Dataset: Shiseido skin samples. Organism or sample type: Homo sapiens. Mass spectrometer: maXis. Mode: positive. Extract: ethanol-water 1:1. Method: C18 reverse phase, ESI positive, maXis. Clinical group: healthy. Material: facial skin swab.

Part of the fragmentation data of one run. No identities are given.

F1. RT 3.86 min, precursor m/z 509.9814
135.117/20 233.078/23
249.143/22 274.959/20
303.107/23 353.190/20
388.853/23 395.481/21
396.485/24 425.479/24
426.516/23 428.368/26
434.951/20 459.121/25
480.473/39 486.664/32
487.738/21 498.489/100
499.505/20 505.834/24
507.250/24 507.496/62

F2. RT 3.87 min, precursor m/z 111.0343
79.016/12 88.019/35
91.025/29 97.028/58
97.870/10 99.013/100

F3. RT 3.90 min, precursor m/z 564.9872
89.058/65 109.028/18
117.092/19 133.085/82
157.085/17 161.119/28
166.091/18 177.112/100
219.062/22 221.142/18
294.081/21 335.179/23
366.864/20 368.231/18
403.758/20 420.146/19
427.333/21 456.104/20
463.731/22 498.156/22
504.374/20 521.252/18

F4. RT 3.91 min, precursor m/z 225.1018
123.044/85 173.928/64
206.975/77 207.070/28
207.092/100 207.232/28
217.062/18

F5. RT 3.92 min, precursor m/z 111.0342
90.524/40 97.027/45
98.510/39 99.531/100
108.533/47

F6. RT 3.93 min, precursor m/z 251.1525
123.080/28 158.056/32
198.107/21 215.176/22
216.936/33 227.159/19
233.025/7 234.950/100
236.084/4 236.952/21
241.930/31

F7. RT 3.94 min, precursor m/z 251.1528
85.032/23 85.062/10
150.134/27 176.935/13
198.925/12 212.920/14
216.934/21 234.951/100

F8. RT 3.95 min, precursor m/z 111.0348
88.020/100 96.008/87
97.027/97 99.012/81

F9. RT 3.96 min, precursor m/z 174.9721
134.943/100 138.961/70
147.112/73 154.949/29
156.959/48 159.043/64

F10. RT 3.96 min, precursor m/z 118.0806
118.031/21 118.085/100

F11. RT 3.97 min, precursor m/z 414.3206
133.084/99 139.111/74
151.073/46 177.109/65
179.075/76 189.130/74
191.049/74 195.090/55
204.933/40 293.886/100
308.950/54 327.833/93
332.848/43 361.137/91
361.285/40 371.115/49
385.184/70 386.904/46
387.105/64 389.222/44
399.149/50 412.744/56

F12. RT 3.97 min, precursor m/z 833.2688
175.038/58 180.077/42
209.077/60 233.042/45
277.089/45 357.131/43
405.183/48 406.735/45
421.327/47 438.249/49
450.091/43 498.143/54
574.930/44 577.213/53
620.930/57 652.194/43
665.734/50 704.891/75
722.206/61 775.826/54
830.352/47 831.289/100

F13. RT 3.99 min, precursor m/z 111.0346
87.002/97 88.023/100
89.935/30 97.030/92

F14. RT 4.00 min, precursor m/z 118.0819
99.980/8 107.516/15
115.547/11 118.084/100

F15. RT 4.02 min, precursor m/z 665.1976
93.070/49 123.045/37
133.087/56 147.099/35
166.094/38 166.979/42
249.149/39 290.121/52
294.014/36 390.171/43
399.081/43 412.397/47
434.100/53 440.143/100
441.146/86 465.149/50
493.830/54 499.068/49
515.878/37 543.092/45
573.679/67 598.218/40

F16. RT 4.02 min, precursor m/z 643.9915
133.086/61 137.058/48
143.033/48 181.051/100
232.067/46 301.159/54
301.902/61 333.211/64
400.073/53 417.159/75
434.819/70 482.808/48
498.146/46 504.109/46
515.311/54 522.613/52
542.157/92 555.265/54
608.514/49 616.065/59
625.421/62 638.277/60

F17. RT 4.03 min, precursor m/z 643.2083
115.053/56 125.060/47
163.059/39 181.055/54
183.109/36 191.068/43
192.070/41 207.063/100
250.006/51 273.959/49
317.155/46 346.106/35
352.027/46 359.146/40
391.225/47 395.178/38
401.204/38 407.129/46
412.838/40 440.944/45
622.365/39 639.631/65

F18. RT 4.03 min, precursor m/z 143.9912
84.958/49 102.980/43
123.007/100 125.985/54
127.002/33

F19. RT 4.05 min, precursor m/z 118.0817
90.984/11 100.024/24
118.084/100

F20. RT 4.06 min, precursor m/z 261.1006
112.037/95 129.051/70
147.115/42 169.020/41
177.116/68 193.888/65
201.084/100 209.050/55
227.055/37 239.090/46
243.096/16 244.057/74
245.070/49 245.093/38
250.923/71 253.825/39
259.112/58

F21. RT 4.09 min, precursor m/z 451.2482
103.071/78 147.038/38
147.103/40 177.112/65
235.169/41 293.134/74
309.167/77 335.183/55
349.202/43 373.220/40
375.972/36 388.892/59
393.270/43 401.123/40
410.006/42 414.871/36
417.862/42 426.159/53
430.275/43 433.263/49
448.855/38 449.255/100

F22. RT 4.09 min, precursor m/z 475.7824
87.088/63 89.058/56
103.075/91 133.085/80
147.102/100 159.124/41
161.118/52 190.044/46
231.083/42 232.125/49
235.151/63 238.008/42
238.159/41 261.121/39
323.878/79 353.816/54
359.254/40 360.182/43
389.187/54 451.826/56
457.138/48 473.255/63

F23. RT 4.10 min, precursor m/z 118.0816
101.020/9 105.517/21
118.084/100

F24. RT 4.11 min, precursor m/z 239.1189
105.033/22 106.872/6
117.087/14 163.075/100
163.119/7 189.110/9
190.087/9 194.909/9
199.000/8 203.964/5

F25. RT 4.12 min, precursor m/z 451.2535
84.086/27 99.044/29
166.930/20 192.039/22
193.987/21 203.068/16
212.916/20 251.132/17
261.115/52 298.916/18
301.017/22 305.906/26
315.131/22 319.276/20
332.132/19 335.945/17
354.894/23 419.244/19
445.090/24 449.191/21
449.242/21 451.259/100

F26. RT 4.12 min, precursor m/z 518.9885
147.098/23 158.119/22
161.109/25 175.099/27
188.102/27 211.008/20
321.839/23 350.925/26
353.967/28 368.449/28
376.466/28 381.044/25
391.201/22 411.722/25
424.476/21 446.843/31
474.802/22 493.283/22
498.494/60 507.491/100
516.197/21 516.495/24

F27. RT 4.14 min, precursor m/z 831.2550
175.035/100 190.089/39
239.055/35 258.140/41
413.037/34 439.119/38
547.765/44 561.147/39
593.123/42 598.022/38
603.082/38 617.209/59
619.713/34 676.069/40
679.736/38 680.851/43
727.942/41 736.230/42
759.126/52 771.920/38
782.267/44 827.950/36

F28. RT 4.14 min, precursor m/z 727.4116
119.091/56 215.135/38
252.056/39 273.187/45
283.184/35 368.054/34
382.181/41 405.791/38
441.220/48 482.975/56
525.416/34 535.100/34
547.946/37 550.688/37
601.638/34 653.239/47
694.399/35 697.818/37
721.166/40 724.529/34
725.236/100 725.388/68

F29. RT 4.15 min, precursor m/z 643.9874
152.063/81 167.053/64
181.050/64 196.072/53
265.164/59 290.897/55
319.101/72 406.308/54
407.176/60 417.152/69
418.152/85 423.240/71
425.242/100 453.769/63
476.147/90 528.270/69
544.165/54 559.096/61
568.711/53 574.490/82
576.783/56 633.204/71

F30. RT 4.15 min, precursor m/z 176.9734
115.977/18 140.960/16
140.991/19 159.964/15
169.960/24 176.976/100

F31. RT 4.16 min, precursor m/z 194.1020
91.053/48 128.999/38
142.062/65 149.131/47
156.962/39 157.972/58
158.966/65 159.113/33
165.097/39 167.091/62
174.975/61 176.978/100
177.980/56 188.967/43

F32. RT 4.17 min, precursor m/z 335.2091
108.090/11 120.137/11
123.116/39 168.065/54
182.860/18 203.035/57
209.075/31 219.112/69
226.064/46 240.109/100
246.157/45 249.100/62
272.887/51 282.878/10
297.263/22 305.168/20
318.309/29 330.734/22
333.161/55 333.244/43

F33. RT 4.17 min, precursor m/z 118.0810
96.530/100

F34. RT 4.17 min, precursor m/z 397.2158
89.062/88 97.063/49
103.076/56 123.117/50
155.065/44 157.101/100
177.120/47 201.116/28
216.997/42 217.141/51
256.961/88 258.885/75
263.182/53 283.165/37
285.147/33 323.083/63
351.180/35 372.202/63
378.013/37 381.224/52
394.299/49 395.270/46

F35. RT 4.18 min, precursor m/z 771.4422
133.083/100 144.016/61
167.070/60 201.054/47
209.083/63 235.057/62
246.883/50 301.056/45
345.125/45 351.118/46
392.768/49 440.487/54
466.120/49 513.822/46
518.663/44 558.713/50
629.202/57 649.163/48
670.170/60 731.727/53
734.536/49 768.779/46

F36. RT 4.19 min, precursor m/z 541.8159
120.038/56 121.039/59
133.090/66 147.100/91
149.104/54 177.057/54
221.142/78 225.114/64
226.085/54 227.159/80
234.861/76 310.122/63
330.996/79 387.207/100
452.208/54 471.287/58
471.320/60 501.093/66
506.698/94 507.994/99
525.307/56 527.287/60

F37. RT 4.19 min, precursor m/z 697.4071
93.069/56 177.106/58
181.049/55 221.122/57
232.132/58 235.088/50
277.090/60 293.035/75
354.084/67 373.153/51
387.199/100 408.239/57
435.095/73 435.226/51
472.247/56 551.165/58
565.382/62 579.362/58
618.064/98 678.234/66
695.400/69 695.438/53

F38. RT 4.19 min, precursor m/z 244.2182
163.074/37 174.890/100
208.916/76 211.083/92
230.066/14

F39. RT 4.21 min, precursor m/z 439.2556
103.073/100 103.112/15
117.092/23 129.089/20
133.087/18 136.083/16
147.100/31 158.099/18
178.116/22 183.112/18
211.147/18 241.122/22
275.853/21 276.119/14
277.859/16 319.192/22
351.380/17 359.868/14
380.836/21 395.076/19
400.121/15 401.303/15

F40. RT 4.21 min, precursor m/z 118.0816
100.998/9 118.084/100

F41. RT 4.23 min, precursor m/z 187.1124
118.064/97 123.079/100
163.032/76

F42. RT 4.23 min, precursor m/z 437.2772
104.078/26 117.090/100
147.101/83 173.094/35
181.126/25 187.118/32
191.148/25 221.150/37
223.090/25 240.010/32
250.172/29 284.184/25
297.070/26 297.182/28
347.905/29 355.176/26
383.196/25 417.888/25
430.263/32 434.753/26
435.171/37 435.270/92

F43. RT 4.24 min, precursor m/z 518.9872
103.077/43 133.094/37
162.067/25 165.051/27
183.024/26 225.118/22
273.141/24 329.149/30
331.193/24 335.184/26
378.892/25 404.494/38
477.139/29 480.478/32
489.800/26 501.302/26
502.187/23 507.497/100
508.498/50 516.387/32
516.764/24 517.277/35

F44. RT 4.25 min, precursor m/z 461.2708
89.079/41 103.077/100
117.089/35 118.094/34
147.111/69 184.113/35
191.130/58 195.106/36
239.157/45 253.167/32
287.153/29 320.169/33
330.102/30 355.205/35
370.877/52 380.183/45
382.070/38 396.778/30
421.232/50 435.274/38
445.011/29 458.307/57

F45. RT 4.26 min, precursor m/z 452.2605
103.072/78 147.103/100
191.137/92 202.114/44
206.130/64 209.120/52
222.160/50 227.065/43
234.123/48 236.091/59
251.121/51 270.799/68
275.164/45 282.949/50
316.315/48 333.105/47
341.143/63 367.374/49
383.218/48 401.223/50
429.260/58 449.265/58

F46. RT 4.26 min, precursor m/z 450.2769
89.060/26 91.063/28
103.076/29 117.090/27
133.086/46 147.102/28
153.101/36 177.107/24
227.116/29 311.062/29
343.089/34 347.133/24
375.875/31 389.102/27
400.367/59 411.275/26
412.949/27 431.924/30
433.037/26 433.786/30
442.833/44 448.269/100

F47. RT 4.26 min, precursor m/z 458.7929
89.060/49 103.072/53
104.080/39 117.091/76
130.098/46 147.101/100
160.111/40 161.129/39
195.115/42 199.095/29
224.128/36 247.865/48
282.219/32 297.186/32
305.188/42 315.066/29
336.094/39 338.075/31
345.194/29 364.934/27
393.815/31 398.288/33

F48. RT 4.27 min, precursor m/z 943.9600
103.075/69 131.087/61
191.123/84 240.053/62
254.165/59 367.218/58
369.253/65 372.803/59
384.045/64 396.079/72
417.166/56 424.123/69
499.000/60 524.136/69
539.081/56 560.212/63
675.192/100 704.692/89
828.981/87 882.743/58
927.593/63 942.333/87

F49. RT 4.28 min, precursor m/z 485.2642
103.073/68 104.079/58
117.088/63 133.085/55
147.104/70 158.100/43
162.121/41 187.107/39
217.127/59 266.884/44
269.925/40 367.939/42
417.263/37 436.250/42
446.851/47 450.819/43
465.230/40 482.278/52
482.770/45 482.810/41
483.266/100 483.314/48

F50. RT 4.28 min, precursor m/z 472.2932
103.075/100 117.093/20
133.084/47 147.100/46
159.128/17 161.116/18
163.041/25 165.118/25
175.091/21 175.132/18
177.113/29 180.020/16
191.125/19 245.066/20
334.198/15 340.133/16
395.063/18 453.911/14
457.005/20 463.865/18
470.272/63 470.776/51

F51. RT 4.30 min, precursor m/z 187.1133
169.077/54 170.818/14
174.124/62 181.126/100

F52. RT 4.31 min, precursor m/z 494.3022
89.064/17 103.074/100
107.083/18 133.090/28
133.115/19 135.087/18
147.117/15 163.111/20
177.119/39 191.126/28
209.138/15 235.154/17
318.882/15 346.817/17
362.841/16 364.234/19
372.879/15 425.254/16
474.078/21 487.872/15
492.288/98 492.781/26

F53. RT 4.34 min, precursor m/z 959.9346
251.091/85 274.060/100
296.100/59 387.167/70
445.086/93 457.146/77
459.133/95 509.962/58
596.026/81 637.260/83
657.345/57 676.796/57
717.287/69 755.908/69
807.792/69 809.934/81
824.751/76 867.149/58
878.611/67 924.620/71
956.687/65 956.825/73

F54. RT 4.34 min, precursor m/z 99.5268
80.999/60 90.525/100

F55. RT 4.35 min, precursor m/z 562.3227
103.073/100 104.079/44
117.090/39 133.084/42
147.101/75 173.120/35
177.111/40 180.104/15
191.131/30 247.074/17
259.161/20 272.890/17
281.190/21 290.179/21
307.155/15 341.213/17
403.248/23 463.773/15
474.823/15 488.198/17
553.315/16 558.821/20

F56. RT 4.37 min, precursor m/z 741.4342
117.096/100 193.082/58
203.131/56 234.064/58
252.054/72 349.206/61
370.092/61 396.091/69
494.572/69 606.981/55
612.760/53 622.743/67
625.318/54 628.718/58
637.014/68 681.287/62
697.533/55 716.224/61
722.190/73 737.522/81
738.251/56 739.259/70

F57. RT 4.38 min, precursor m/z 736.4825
101.057/82 103.075/97
177.056/60 185.055/58
199.122/69 205.152/61
210.114/79 217.028/64
253.039/88 310.077/58
385.949/100 472.106/61
474.109/59 500.235/71
535.194/66 544.188/70
545.258/81 591.501/79
621.806/82 695.772/71
697.888/69 701.304/57

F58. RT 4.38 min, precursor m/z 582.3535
89.059/46 103.075/100
117.091/24 131.069/17
133.083/25 147.100/51
161.115/15 187.158/15
189.128/14 191.124/23
195.109/19 224.110/15
297.176/18 303.043/14
359.197/14 432.850/13
435.840/14 458.849/14
496.794/15 572.771/17
580.347/59 580.842/68

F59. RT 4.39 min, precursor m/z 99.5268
88.024/100 97.005/26

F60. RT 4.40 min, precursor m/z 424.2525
89.063/13 102.090/16
103.075/100 105.081/12
107.071/13 117.089/30
133.089/13 147.104/17
148.106/16 158.091/11
173.098/18 202.115/31
209.137/11 221.138/12
231.137/13 267.175/17
297.187/18 306.207/17
327.198/12 331.179/12
373.220/16 421.928/13

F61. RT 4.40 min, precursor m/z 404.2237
103.076/100 104.077/33
133.084/47 135.976/30
145.090/34 154.103/42
168.070/38 173.113/29
175.110/41 179.066/29
179.102/33 202.114/29
205.143/29 213.113/42
221.079/39 237.079/40
261.132/30 360.838/42
369.202/39 371.165/30
388.888/36 402.229/48

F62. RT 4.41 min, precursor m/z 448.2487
103.075/100 121.086/9
133.083/22 147.100/27
148.104/12 161.117/15
177.111/26 177.145/9
191.124/12 199.092/12
202.114/19 217.121/9
224.132/16 246.151/10
332.888/9 428.189/10
445.252/19 445.759/46
446.272/13

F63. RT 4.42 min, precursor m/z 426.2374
103.076/51 117.085/37
147.100/45 150.094/32
163.111/28 175.076/37
183.130/31 191.102/29
209.129/52 214.043/32
243.148/30 245.870/27
249.171/32 265.156/28
339.371/28 339.399/31
340.832/37 355.242/28
356.189/38 386.037/37
388.803/27 424.308/100
